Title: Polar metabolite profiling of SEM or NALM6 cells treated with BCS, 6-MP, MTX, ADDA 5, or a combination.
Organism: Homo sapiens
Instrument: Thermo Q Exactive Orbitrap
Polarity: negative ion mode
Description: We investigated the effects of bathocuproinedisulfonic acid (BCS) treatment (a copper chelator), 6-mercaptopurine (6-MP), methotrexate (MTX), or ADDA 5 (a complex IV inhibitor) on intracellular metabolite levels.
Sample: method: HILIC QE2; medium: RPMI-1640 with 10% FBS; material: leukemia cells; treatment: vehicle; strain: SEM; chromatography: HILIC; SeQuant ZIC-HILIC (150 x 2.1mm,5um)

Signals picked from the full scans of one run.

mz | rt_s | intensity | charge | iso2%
379.033 | 532 | 2.6e5 | - | -
274.057 | 532 | 2.4e5 | - | -
391.089 | 532 | 2.3e5 | - | -
231.052 | 532 | 2.3e5 | - | -
234.062 | 532 | 2.2e5 | - | -
333.045 | 532 | 1.8e5 | - | -
586.992 | 532 | 1.8e5 | - | -
422.143 | 532 | 1.7e5 | - | -
294.083 | 532 | 1.3e5 | - | -
303.036 | 532 | 1.3e5 | - | -
364.057 | 533 | 2.1e6 | - | -
353.053 | 533 | 1.9e6 | 1 | -
439.090 | 533 | 1.8e6 | 1 | 3
383.064 | 533 | 1.6e6 | 1 | -
563.949 | 533 | 1.4e6 | 1 | 10
335.043 | 533 | 1.4e6 | 1 | -
195.052 | 533 | 1.4e6 | - | -
336.062 | 533 | 1.3e6 | - | -
247.046 | 533 | 1.2e6 | 1 | -
307.048 | 533 | 1.1e6 | - | -
308.067 | 533 | 1.1e6 | - | -
125.026 | 533 | 1.0e6 | - | -
363.038 | 533 | 9.2e5 | 1 | -
323.062 | 533 | 7.9e5 | - | -
201.052 | 533 | 6.9e5 | - | -
136.042 | 533 | 6.4e5 | - | -
438.094 | 533 | 6.3e5 | - | -
373.045 | 533 | 6.1e5 | - | -
276.987 | 533 | 6.1e5 | - | -
152.990 | 533 | 6.0e5 | - | -
369.085 | 533 | 5.9e5 | 1 | -
242.080 | 533 | 5.9e5 | - | -
130.052 | 533 | 5.9e5 | - | -
578.949 | 533 | 5.4e5 | 1 | -
351.038 | 533 | 5.4e5 | - | -
365.993 | 533 | 5.3e5 | - | -
319.048 | 533 | 4.7e5 | 1 | -
377.053 | 533 | 4.7e5 | - | -
352.057 | 533 | 4.5e5 | - | -
380.064 | 533 | 4.4e5 | 1 | -
391.033 | 533 | 4.3e5 | - | -
272.089 | 533 | 4.1e5 | - | -
382.080 | 533 | 4.1e5 | - | -
334.047 | 533 | 3.7e5 | - | -
382.067 | 533 | 3.7e5 | - | -
262.057 | 533 | 3.7e5 | 1 | -
229.977 | 533 | 3.7e5 | - | -
249.025 | 533 | 3.6e5 | - | -
279.053 | 533 | 3.6e5 | - | -
562.954 | 533 | 3.4e5 | - | -
335.017 | 533 | 3.3e5 | 1 | -
275.013 | 533 | 3.2e5 | - | -
293.069 | 533 | 3.2e5 | 1 | -
355.034 | 533 | 3.1e5 | - | -
362.041 | 533 | 3.1e5 | - | -
229.987 | 533 | 3.0e5 | - | -
235.046 | 533 | 3.0e5 | - | -
306.052 | 533 | 2.9e5 | - | -
382.965 | 533 | 2.8e5 | - | -
426.937 | 533 | 2.8e5 | - | -
229.036 | 533 | 2.8e5 | - | -
364.069 | 533 | 2.7e5 | - | -
260.993 | 533 | 2.7e5 | - | -
469.100 | 533 | 2.7e5 | - | -
176.029 | 533 | 2.6e5 | - | -
269.014 | 533 | 2.5e5 | - | -
465.069 | 533 | 2.3e5 | - | -
367.069 | 533 | 2.3e5 | - | -
143.036 | 533 | 2.3e5 | - | -
381.084 | 533 | 2.2e5 | - | -
332.076 | 533 | 2.2e5 | - | -
484.019 | 533 | 2.2e5 | - | -
263.021 | 533 | 2.2e5 | - | -
381.048 | 533 | 2.2e5 | - | -
217.036 | 533 | 2.1e5 | - | -
291.036 | 533 | 2.0e5 | - | -
321.064 | 533 | 1.9e5 | - | -
409.079 | 533 | 1.9e5 | - | -
451.090 | 533 | 1.9e5 | - | -
437.074 | 533 | 1.9e5 | - | -
607.938 | 533 | 1.9e5 | - | -
187.023 | 533 | 1.9e5 | - | -
381.013 | 533 | 1.8e5 | - | -
291.053 | 533 | 1.8e5 | - | -
166.016 | 533 | 1.8e5 | - | -
293.176 | 533 | 1.7e5 | - | -
368.088 | 533 | 1.7e5 | - | -
181.993 | 533 | 1.7e5 | - | -
325.998 | 533 | 1.6e5 | - | -
349.998 | 533 | 1.6e5 | - | -
238.979 | 533 | 1.6e5 | - | -
226.019 | 533 | 1.5e5 | - | -
167.005 | 533 | 1.5e5 | - | -
159.031 | 533 | 1.5e5 | - | -
399.024 | 533 | 1.4e5 | - | -
407.083 | 533 | 1.4e5 | - | -
379.069 | 533 | 1.4e5 | - | -
277.037 | 533 | 1.4e5 | - | -
273.073 | 533 | 1.3e5 | - | -
561.970 | 533 | 1.3e5 | - | -
244.046 | 533 | 1.3e5 | - | -
226.997 | 535 | 7.1e5 | - | -
228.994 | 535 | 2.2e5 | - | -
309.046 | 535 | 1.6e5 | - | -
161.010 | 538 | 2.2e6 | - | -
80.965 | 538 | 1.4e6 | - | -
309.046 | 538 | 1.5e5 | - | -
435.078 | 539 | 2.2e6 | - | -
168.013 | 539 | 2.1e6 | - | -
334.077 | 539 | 1.4e6 | 1 | -
291.072 | 539 | 1.3e6 | - | -
563.949 | 539 | 9.7e5 | - | -
226.997 | 539 | 9.0e5 | - | -
307.048 | 539 | 7.8e5 | - | -
154.016 | 539 | 5.0e5 | - | -
321.081 | 539 | 4.7e5 | - | -
163.075 | 539 | 4.5e5 | - | -
419.064 | 539 | 4.3e5 | - | -
145.062 | 539 | 4.1e5 | - | -
145.022 | 539 | 3.7e5 | - | -
123.010 | 539 | 3.5e5 | - | -
465.070 | 539 | 3.4e5 | 1 | -
382.080 | 539 | 3.4e5 | - | -
145.020 | 539 | 3.4e5 | - | -
228.994 | 539 | 3.1e5 | - | -
320.965 | 539 | 2.7e5 | - | -
291.035 | 539 | 2.4e5 | - | -
193.036 | 539 | 2.2e5 | - | -
291.083 | 539 | 2.2e5 | - | -
139.053 | 539 | 2.1e5 | - | -
316.068 | 539 | 1.9e5 | - | -
381.084 | 539 | 1.9e5 | - | -
144.969 | 539 | 1.8e5 | - | -
364.069 | 539 | 1.8e5 | - | -
280.028 | 539 | 1.7e5 | - | -
379.069 | 539 | 1.7e5 | - | -
172.026 | 539 | 1.6e5 | - | -
355.051 | 539 | 1.5e5 | - | -
167.000 | 539 | 1.4e5 | - | -
437.074 | 539 | 1.3e5 | - | -
351.093 | 539 | 1.3e5 | - | -
215.033 | 539 | 1.3e5 | - | -
167.036 | 539 | 1.3e5 | - | -
366.970 | 539 | 1.3e5 | - | -
293.069 | 539 | 1.3e5 | - | -
335.062 | 540 | 1.3e6 | - | -
377.073 | 540 | 2.6e5 | - | -
137.037 | 541 | 4.0e5 | - | -
133.042 | 541 | 3.0e5 | - | -
138.003 | 541 | 1.3e5 | - | -
383.047 | 542 | 5.9e5 | - | -
426.938 | 543 | 8.4e5 | - | -
335.043 | 543 | 7.4e5 | 1 | 102
364.991 | 543 | 7.4e5 | 1 | -
363.038 | 543 | 7.3e5 | 1 | -
346.056 | 543 | 6.7e5 | 1 | -
260.993 | 543 | 4.4e5 | - | -
276.987 | 543 | 3.9e5 | - | -
351.038 | 543 | 3.2e5 | - | -
408.059 | 543 | 3.1e5 | 1 | -
229.987 | 543 | 2.9e5 | - | -
381.048 | 543 | 2.7e5 | - | -
379.033 | 543 | 2.7e5 | - | -
362.042 | 543 | 1.9e5 | - | -
334.047 | 543 | 1.9e5 | - | -
445.043 | 543 | 1.8e5 | - | -
586.994 | 543 | 1.7e5 | - | -
401.057 | 543 | 1.7e5 | - | -
89.024 | 544 | 1.2e6 | - | -
130.016 | 544 | 1.1e6 | - | -
198.991 | 544 | 7.0e5 | - | -
409.043 | 544 | 5.9e5 | 1 | -
133.016 | 544 | 5.1e5 | - | -
102.020 | 544 | 4.9e5 | - | -
383.986 | 544 | 4.4e5 | - | -
199.983 | 544 | 4.2e5 | - | -
436.081 | 544 | 3.7e5 | - | -
275.013 | 544 | 3.5e5 | 1 | -
121.031 | 544 | 3.3e5 | - | -
168.044 | 544 | 3.0e5 | - | -
110.026 | 544 | 3.0e5 | - | -
138.987 | 544 | 3.0e5 | - | -
76.970 | 544 | 2.9e5 | - | -
144.032 | 544 | 2.6e5 | - | -
149.037 | 544 | 2.6e5 | - | -
166.055 | 544 | 2.5e5 | - | -
333.027 | 544 | 2.4e5 | - | -
155.994 | 544 | 2.2e5 | - | -
86.025 | 544 | 1.9e5 | - | -
136.035 | 544 | 1.9e5 | - | -
118.016 | 544 | 1.9e5 | - | -
122.992 | 544 | 1.8e5 | - | -
344.045 | 544 | 1.7e5 | - | -
142.016 | 544 | 1.7e5 | - | -
193.008 | 544 | 1.6e5 | - | -
110.992 | 544 | 1.6e5 | - | -
360.094 | 544 | 1.5e5 | - | -
274.972 | 544 | 1.5e5 | - | -
304.068 | 544 | 1.4e5 | - | -
251.077 | 544 | 1.4e5 | - | -
226.013 | 544 | 1.3e5 | - | -
405.029 | 545 | 2.1e5 | - | -
662.104 | 545 | 1.8e6 | 1 | 5
173.010 | 545 | 1.6e6 | - | -
190.037 | 545 | 1.5e6 | - | -
349.059 | 545 | 1.4e6 | - | -
540.054 | 545 | 1.4e6 | 1 | -
124.000 | 545 | 4.7e5 | - | -
169.063 | 545 | 4.2e5 | - | -
143.109 | 545 | 3.3e5 | - | -
152.036 | 545 | 2.5e5 | - | -
122.026 | 545 | 2.2e5 | - | -
165.021 | 545 | 2.0e5 | - | -
200.998 | 545 | 2.0e5 | - | -
160.026 | 545 | 2.0e5 | - | -
179.020 | 545 | 1.9e5 | - | -
256.236 | 545 | 1.9e5 | - | -
83.025 | 545 | 1.8e5 | - | -
292.075 | 545 | 1.8e5 | - | -
321.001 | 545 | 1.3e5 | - | -
318.052 | 545 | 1.3e5 | - | -
391.033 | 546 | 1.1e6 | - | -
343.042 | 546 | 1.1e6 | - | -
449.075 | 546 | 5.2e5 | - | -
363.056 | 546 | 3.7e5 | - | -
390.037 | 546 | 2.9e5 | - | -
302.052 | 546 | 2.8e5 | - | -
259.046 | 546 | 1.9e5 | - | -
281.470 | 546 | 1.6e5 | - | -
182.010 | 547 | 2.1e6 | - | -
111.010 | 547 | 1.9e6 | - | -
201.041 | 547 | 8.2e5 | - | -
217.036 | 547 | 7.7e5 | - | -
317.032 | 547 | 7.2e5 | - | -
75.009 | 547 | 7.2e5 | - | -
389.034 | 547 | 6.6e5 | - | -
347.043 | 547 | 6.6e5 | - | -
151.052 | 547 | 5.7e5 | - | -
206.031 | 547 | 5.6e5 | - | -
263.041 | 547 | 5.4e5 | - | -
390.049 | 547 | 5.2e5 | 1 | -
152.990 | 547 | 5.2e5 | - | -
88.004 | 547 | 4.5e5 | - | -
157.015 | 547 | 4.3e5 | - | -
141.021 | 547 | 4.3e5 | - | -
148.034 | 547 | 3.9e5 | - | -
153.020 | 547 | 3.4e5 | - | -
218.031 | 547 | 3.2e5 | - | -
309.916 | 547 | 2.9e5 | - | -
429.048 | 547 | 2.6e5 | - | -
121.042 | 547 | 2.4e5 | - | -
123.058 | 547 | 2.1e5 | - | -
421.063 | 547 | 1.9e5 | - | -
271.057 | 547 | 1.9e5 | - | -
333.018 | 547 | 1.4e5 | - | -
322.980 | 547 | 1.4e5 | - | -
209.031 | 548 | 2.1e6 | - | -
128.037 | 548 | 1.4e6 | - | -
203.021 | 548 | 9.4e5 | - | -
387.038 | 548 | 6.5e5 | - | -
303.466 | 548 | 4.9e5 | - | -
72.993 | 548 | 4.7e5 | - | -
447.059 | 548 | 4.0e5 | - | -
235.046 | 548 | 4.0e5 | - | -
126.021 | 548 | 3.6e5 | - | -
365.036 | 548 | 3.3e5 | - | -
295.067 | 548 | 2.4e5 | - | -
233.155 | 548 | 2.0e5 | - | -
456.087 | 548 | 1.9e5 | - | -
314.052 | 548 | 1.8e5 | - | -
289.029 | 548 | 1.8e5 | - | -
431.077 | 548 | 1.7e5 | - | -
341.073 | 548 | 1.7e5 | - | -
303.036 | 548 | 1.6e5 | - | -
610.939 | 548 | 1.4e5 | - | -
447.078 | 548 | 1.3e5 | - | -
346.078 | 548 | 1.3e5 | - | -
261.061 | 550 | 8.3e5 | 1 | -
245.039 | 550 | 6.9e5 | - | -
379.052 | 550 | 6.9e5 | - | -
322.022 | 550 | 3.4e5 | - | -
362.993 | 550 | 2.1e5 | - | -
607.939 | 553 | 2.1e6 | 1 | -
349.042 | 553 | 5.8e5 | - | -
366.069 | 553 | 4.4e5 | - | -
169.993 | 554 | 1.2e6 | - | -
300.039 | 554 | 1.2e6 | - | -
254.079 | 554 | 4.7e5 | - | -
393.079 | 554 | 4.6e5 | - | -
405.068 | 554 | 4.5e5 | - | -
266.089 | 554 | 4.4e5 | - | -
287.041 | 554 | 3.8e5 | - | -
257.981 | 555 | 2.2e6 | 1 | 20
570.998 | 555 | 5.5e5 | 1 | -
307.989 | 555 | 5.3e5 | - | -
260.993 | 555 | 3.1e5 | - | -
426.938 | 555 | 2.8e5 | - | -
539.025 | 555 | 1.4e5 | - | -
190.037 | 555 | 1.7e6 | - | -
231.063 | 555 | 1.3e6 | - | -
73.029 | 555 | 1.1e6 | - | -
332.075 | 555 | 1.1e6 | - | -
401.064 | 555 | 6.1e5 | - | -
369.004 | 555 | 5.1e5 | 1 | -
264.072 | 555 | 4.1e5 | - | -
230.067 | 555 | 4.0e5 | - | -
361.022 | 555 | 3.8e5 | - | -
274.057 | 557 | 6.0e5 | - | -
86.001 | 558 | 2.2e6 | - | -
131.036 | 558 | 1.5e6 | - | -
143.000 | 558 | 1.1e6 | - | -
392.064 | 558 | 5.1e5 | - | -
571.054 | 558 | 4.8e5 | - | -
459.087 | 558 | 4.6e5 | - | -
397.964 | 558 | 4.4e5 | - | -
290.088 | 558 | 4.1e5 | - | -
354.996 | 558 | 3.8e5 | - | -
376.006 | 560 | 1.4e5 | - | -
550.060 | 560 | 1.4e5 | - | -
272.089 | 560 | 9.9e5 | - | -
353.993 | 560 | 7.6e5 | - | -
374.053 | 560 | 5.9e5 | - | -
389.013 | 560 | 5.8e5 | - | -
609.936 | 560 | 4.0e5 | - | -
551.054 | 560 | 3.7e5 | - | -
375.015 | 560 | 3.3e5 | - | -
423.079 | 561 | 1.5e5 | 1 | -
157.015 | 561 | 1.4e6 | - | -
310.078 | 561 | 3.5e5 | - | -
395.084 | 561 | 3.3e5 | - | -
449.073 | 561 | 3.0e5 | - | -
112.989 | 563 | 1.7e6 | - | -
83.014 | 563 | 1.6e6 | - | -
535.027 | 563 | 3.3e5 | - | -
253.002 | 564 | 2.3e6 | - | -
234.992 | 564 | 2.3e6 | - | -
375.003 | 564 | 2.1e6 | - | -
175.053 | 564 | 1.7e6 | - | -
229.977 | 564 | 1.7e6 | - | -
409.099 | 564 | 1.6e6 | 1 | -
131.047 | 564 | 1.5e6 | - | -
327.047 | 564 | 1.1e6 | - | -
174.995 | 564 | 1.0e6 | - | -
393.014 | 564 | 9.6e5 | - | -
535.074 | 564 | 5.3e5 | 1 | -
437.021 | 564 | 5.2e5 | 1 | -
231.051 | 564 | 5.0e5 | - | -
382.966 | 564 | 4.9e5 | - | -
432.062 | 564 | 4.0e5 | - | -
377.042 | 564 | 3.4e5 | - | -
303.036 | 564 | 3.4e5 | - | -
343.042 | 564 | 3.3e5 | - | -
549.058 | 566 | 6.1e5 | - | -
373.028 | 566 | 5.8e5 | - | -
339.057 | 566 | 5.7e5 | - | -
153.020 | 566 | 5.5e5 | - | -
263.041 | 566 | 3.7e5 | - | -
496.094 | 566 | 3.0e5 | - | -
404.083 | 566 | 3.0e5 | - | -
431.063 | 566 | 2.7e5 | - | -
175.967 | 567 | 6.6e5 | - | -
293.051 | 567 | 3.8e5 | - | -
373.058 | 567 | 3.1e5 | - | -
379.088 | 567 | 2.9e5 | 1 | -
348.057 | 567 | 2.4e5 | - | -
366.971 | 567 | 2.1e5 | - | -
290.990 | 569 | 5.3e5 | - | -
359.060 | 569 | 4.7e5 | - | -
391.088 | 569 | 4.4e5 | - | -
222.044 | 569 | 3.4e5 | - | -
229.047 | 569 | 2.8e5 | - | -
468.099 | 569 | 2.4e5 | - | -
292.074 | 569 | 2.4e5 | - | -
534.958 | 569 | 2.2e5 | - | -
346.078 | 569 | 2.1e5 | - | -
337.991 | 569 | 1.9e5 | - | -
337.089 | 570 | 4.0e5 | 1 | -
229.987 | 570 | 3.0e5 | - | -
341.072 | 570 | 2.4e5 | - | -
374.031 | 570 | 1.6e5 | - | -
254.991 | 571 | 1.6e5 | - | -
247.046 | 572 | 1.6e6 | - | -
292.067 | 572 | 1.1e6 | 1 | -
345.058 | 572 | 6.4e5 | - | -
461.074 | 572 | 6.1e5 | 1 | -
291.072 | 572 | 5.1e5 | - | -
262.056 | 572 | 4.4e5 | - | -
189.005 | 572 | 4.0e5 | - | -
255.062 | 572 | 3.8e5 | - | -
383.976 | 572 | 3.5e5 | - | -
242.067 | 572 | 3.2e5 | - | -
324.066 | 572 | 3.2e5 | - | -
259.046 | 572 | 3.1e5 | - | -
308.063 | 572 | 2.0e5 | - | -
389.052 | 572 | 1.7e5 | - | -
381.025 | 572 | 1.6e5 | - | -
309.046 | 572 | 1.6e5 | - | -
538.030 | 572 | 1.6e5 | - | -
575.967 | 572 | 1.6e5 | - | -
464.073 | 572 | 1.5e5 | - | -
